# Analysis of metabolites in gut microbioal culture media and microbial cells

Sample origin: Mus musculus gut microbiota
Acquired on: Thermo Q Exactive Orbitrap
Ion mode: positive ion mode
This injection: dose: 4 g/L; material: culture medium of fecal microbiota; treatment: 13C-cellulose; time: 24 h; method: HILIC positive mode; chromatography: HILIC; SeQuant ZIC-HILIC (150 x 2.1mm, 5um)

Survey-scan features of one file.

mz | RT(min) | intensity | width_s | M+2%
142.0862 | 2.35 | 1.1e6 | 20 | -
212.1280 | 2.35 | 1.0e6 | 14 | -
164.0649 | 2.35 | 9.4e5 | 11 | -
192.0689 | 2.35 | 9.1e5 | 7 | -
234.1332 | 2.35 | 8.7e5 | 7 | -
200.0916 | 2.35 | 8.5e5 | 11 | -
150.0493 | 2.35 | 8.3e5 | 10 | -
381.1872 | 2.35 | 8.0e5 | 7 | -
195.0764 | 2.35 | 7.8e5 | 11 | -
227.1138 | 2.35 | 7.3e5 | 7 | -
271.1284 | 2.35 | 6.6e5 | 7 | -
179.0475 | 2.37 | 5.6e6 | 13 | -
128.0707 | 2.37 | 4.1e6 | 11 | -
175.1351 | 2.37 | 3.8e6 | 11 | -
182.0811 | 2.37 | 2.9e6 | 11 | -
144.1019 | 2.37 | 2.6e6 | 14 | -
261.1437 | 2.37 | 2.4e6 | 9 | 25
177.1419 | 2.37 | 2.1e6 | 13 | -
213.1595 | 2.37 | 1.8e6 | 14 | -
148.0337 | 2.37 | 1.4e6 | 10 | -
156.0654 | 2.37 | 1.3e6 | 9 | -
146.1086 | 2.37 | 1.2e6 | 6 | -
172.1330 | 2.37 | 1.2e6 | 13 | -
244.1289 | 2.37 | 1.2e6 | 11 | -
173.0379 | 2.37 | 1.1e6 | 7 | -
205.0641 | 2.37 | 9.9e5 | 7 | -
168.0654 | 2.37 | 8.3e5 | 11 | -
206.1384 | 2.37 | 7.8e5 | 13 | -
205.1181 | 2.37 | 7.3e5 | 9 | -
212.1408 | 2.37 | 7.0e5 | 10 | -
315.1114 | 2.37 | 6.5e5 | 7 | -
133.0317 | 2.37 | 6.3e5 | 7 | -
174.0761 | 2.37 | 5.5e5 | 10 | -
176.0375 | 2.40 | 5.6e6 | 13 | -
291.1003 | 2.40 | 5.1e6 | 9 | -
259.0743 | 2.40 | 3.8e6 | 10 | -
146.0810 | 2.40 | 1.5e6 | 10 | -
178.0442 | 2.40 | 1.3e6 | 11 | -
190.1436 | 2.40 | 1.3e6 | 13 | -
188.0916 | 2.40 | 6.9e5 | 13 | -
217.0098 | 2.40 | 6.8e5 | 9 | -
214.0640 | 2.40 | 6.5e5 | 9 | -
217.1004 | 2.40 | 6.0e5 | 11 | -
166.0941 | 2.40 | 4.9e5 | 7 | -
144.0654 | 2.42 | 3.0e6 | 17 | -
338.3410 | 2.42 | 2.9e6 | 13 | -
171.0762 | 2.42 | 2.8e6 | 13 | -
209.1282 | 2.42 | 2.6e6 | 19 | -
148.0426 | 2.42 | 2.3e6 | 13 | -
223.1149 | 2.42 | 2.3e6 | 11 | -
305.1706 | 2.42 | 1.8e6 | 11 | -
243.0795 | 2.42 | 1.7e6 | 10 | -
137.0266 | 2.42 | 1.6e6 | 14 | -
224.1391 | 2.42 | 1.5e6 | 11 | -
90.0554 | 2.42 | 1.4e6 | 11 | -
260.1386 | 2.42 | 1.3e6 | 11 | -
111.1171 | 2.42 | 1.3e6 | 13 | -
178.0530 | 2.42 | 1.2e6 | 11 | -
124.0394 | 2.42 | 1.1e6 | 10 | -
132.0655 | 2.42 | 1.1e6 | 11 | -
70.0651 | 2.42 | 1.0e6 | 19 | -
146.1174 | 2.42 | 1.0e6 | 11 | -
374.3407 | 2.42 | 9.9e5 | 14 | -
135.1016 | 2.42 | 9.6e5 | 27 | -
227.0805 | 2.42 | 8.9e5 | 7 | -
557.5327 | 2.42 | 6.6e5 | 10 | -
133.1249 | 2.42 | 6.5e5 | 7 | -
238.1545 | 2.42 | 5.9e5 | 11 | -
183.1490 | 2.42 | 5.3e5 | 9 | -
502.2649 | 2.45 | 3.6e6 | 16 | -
169.1334 | 2.45 | 3.4e6 | 11 | -
630.3230 | 2.45 | 3.4e6 | 10 | -
185.1282 | 2.45 | 3.2e6 | 23 | -
227.1387 | 2.45 | 2.9e6 | 19 | -
167.1178 | 2.45 | 1.8e6 | 16 | -
413.3768 | 2.45 | 1.7e6 | 24 | -
159.1127 | 2.45 | 1.7e6 | 16 | -
385.3455 | 2.45 | 1.7e6 | 24 | -
151.0964 | 2.45 | 1.5e6 | 11 | -
151.1335 | 2.45 | 1.4e6 | 30 | -
153.0657 | 2.45 | 1.4e6 | 10 | -
159.0763 | 2.45 | 1.4e6 | 13 | -
218.1020 | 2.45 | 1.3e6 | 11 | -
119.0163 | 2.45 | 1.3e6 | 9 | -
316.3427 | 2.45 | 1.2e6 | 10 | -
165.1121 | 2.45 | 1.1e6 | 14 | -
207.1126 | 2.45 | 1.1e6 | 23 | -
253.1290 | 2.45 | 1.1e6 | 14 | -
134.0270 | 2.45 | 1.0e6 | 13 | -
203.0848 | 2.45 | 9.7e5 | 21 | -
274.0848 | 2.45 | 9.5e5 | 7 | -
224.0915 | 2.45 | 9.5e5 | 13 | -
114.0552 | 2.45 | 9.0e5 | 11 | -
333.1946 | 2.45 | 8.9e5 | 9 | -
160.0425 | 2.45 | 8.7e5 | 13 | -
162.0759 | 2.45 | 8.6e5 | 11 | -
308.1712 | 2.45 | 8.3e5 | 10 | -
191.0482 | 2.45 | 8.1e5 | 14 | -
246.1253 | 2.45 | 8.1e5 | 9 | -
247.6575 | 2.45 | 8.0e5 | 20 | -
548.2009 | 2.45 | 7.8e5 | 10 | -
223.1439 | 2.45 | 7.8e5 | 10 | -
167.0370 | 2.45 | 7.3e5 | 10 | -
304.3027 | 2.45 | 6.7e5 | 9 | -
300.1338 | 2.45 | 6.7e5 | 10 | -
165.1021 | 2.45 | 6.5e5 | 31 | -
306.3093 | 2.45 | 5.3e5 | 7 | -
685.2013 | 2.45 | 5.2e5 | 10 | -
427.3558 | 2.45 | 4.9e5 | 11 | -
171.1126 | 2.47 | 4.6e6 | 24 | -
260.1236 | 2.47 | 3.0e6 | 10 | -
430.3785 | 2.47 | 2.7e6 | 20 | -
153.1021 | 2.47 | 2.4e6 | 16 | -
174.1487 | 2.47 | 1.9e6 | 17 | -
118.0323 | 2.47 | 1.8e6 | 19 | -
199.1438 | 2.47 | 1.6e6 | 14 | -
161.0919 | 2.47 | 9.8e5 | 13 | -
179.1177 | 2.47 | 9.6e5 | 26 | -
224.1277 | 2.47 | 9.5e5 | 33 | -
264.1313 | 2.47 | 9.3e5 | 13 | -
207.0570 | 2.47 | 8.3e5 | 23 | -
249.1227 | 2.47 | 7.9e5 | 17 | -
302.2958 | 2.47 | 6.8e5 | 9 | -
411.3611 | 2.47 | 6.3e5 | 21 | -
230.0478 | 2.47 | 5.9e5 | 11 | -
187.0898 | 2.47 | 5.6e5 | 6 | -
200.0737 | 2.47 | 5.4e5 | 7 | -
198.0871 | 2.47 | 5.0e5 | 9 | -
218.1497 | 2.47 | 5.0e5 | 9 | -
226.1183 | 2.49 | 5.0e6 | 13 | -
209.0918 | 2.49 | 1.9e6 | 13 | -
252.1468 | 2.49 | 1.6e6 | 11 | -
262.1195 | 2.49 | 1.3e6 | 11 | -
210.1235 | 2.49 | 1.0e6 | 13 | -
141.1021 | 2.49 | 1.0e6 | 20 | -
494.3073 | 2.49 | 9.9e5 | 13 | -
454.2649 | 2.49 | 9.3e5 | 11 | -
247.1433 | 2.49 | 7.8e5 | 11 | -
129.1386 | 2.49 | 7.7e5 | 27 | -
151.0865 | 2.49 | 7.4e5 | 33 | -
194.1174 | 2.49 | 6.8e5 | 11 | -
110.0715 | 2.49 | 5.7e5 | 20 | -
154.0497 | 2.49 | 5.1e5 | 6 | -
258.1807 | 2.49 | 5.0e5 | 9 | -
613.1803 | 2.49 | 4.8e5 | 14 | -
285.1341 | 2.52 | 2.6e6 | 11 | -
139.0865 | 2.52 | 2.4e6 | 23 | -
277.1264 | 2.52 | 2.3e6 | 13 | -
125.0154 | 2.52 | 1.4e6 | 26 | -
194.0845 | 2.52 | 9.6e5 | 31 | -
343.2442 | 2.52 | 8.1e5 | 17 | -
107.0485 | 2.52 | 8.0e5 | 14 | -
313.2729 | 2.52 | 7.8e5 | 23 | -
154.0729 | 2.52 | 7.7e5 | 14 | -
293.1004 | 2.52 | 7.6e5 | 11 | -
302.1496 | 2.52 | 6.6e5 | 14 | -
82.0523 | 2.52 | 6.2e5 | 10 | -
70.0656 | 2.52 | 5.8e5 | 17 | -
179.0619 | 2.52 | 5.7e5 | 9 | -
235.1434 | 2.52 | 5.4e5 | 10 | -
155.1177 | 2.54 | 2.4e6 | 16 | -
193.0970 | 2.54 | 6.3e5 | 24 | -
391.2330 | 2.54 | 5.4e5 | 11 | -
233.0951 | 2.54 | 5.4e5 | 10 | -
284.1387 | 2.56 | 4.9e6 | 31 | -
114.0915 | 2.56 | 3.1e6 | 31 | -
236.1158 | 2.56 | 2.6e6 | 13 | -
276.1337 | 2.56 | 1.4e6 | 13 | -
115.0868 | 2.56 | 1.3e6 | 17 | -
205.0969 | 2.56 | 8.0e5 | 24 | -
259.1072 | 2.56 | 7.4e5 | 10 | -
198.1241 | 2.56 | 6.9e5 | 13 | -
214.1183 | 2.59 | 5.5e6 | 10 | -
157.0971 | 2.59 | 4.4e6 | 13 | -
269.1061 | 2.59 | 3.6e6 | 13 | -
187.1075 | 2.59 | 2.4e6 | 26 | -
159.1038 | 2.59 | 1.5e6 | 11 | -
260.1964 | 2.59 | 1.3e6 | 17 | -
257.1004 | 2.59 | 1.3e6 | 13 | -
395.1773 | 2.59 | 1.1e6 | 19 | -
247.1183 | 2.59 | 8.6e5 | 7 | -
446.2054 | 2.59 | 7.3e5 | 13 | -
150.0582 | 2.59 | 5.2e5 | 10 | -
278.5995 | 2.59 | 4.9e5 | 11 | -
84.0813 | 2.59 | 4.9e5 | 74 | -
81.0451 | 2.59 | 4.9e5 | 6 | -
197.0919 | 2.61 | 2.7e6 | 11 | -
141.0712 | 2.61 | 1.1e6 | 10 | -
141.0612 | 2.61 | 1.0e6 | 10 | -
219.0795 | 2.61 | 8.1e5 | 11 | -
195.0762 | 2.61 | 7.4e5 | 13 | -
246.0904 | 2.61 | 4.8e5 | 7 | -
138.0912 | 2.64 | 2.7e6 | 33 | -
147.0762 | 2.64 | 2.3e6 | 11 | -
154.0973 | 2.64 | 1.6e6 | 11 | -
184.1079 | 2.64 | 1.4e6 | 13 | -
129.1023 | 2.64 | 1.3e6 | 14 | -
262.6135 | 2.64 | 9.8e5 | 13 | -
233.1030 | 2.64 | 9.7e5 | 11 | -
158.0269 | 2.64 | 8.6e5 | 33 | -
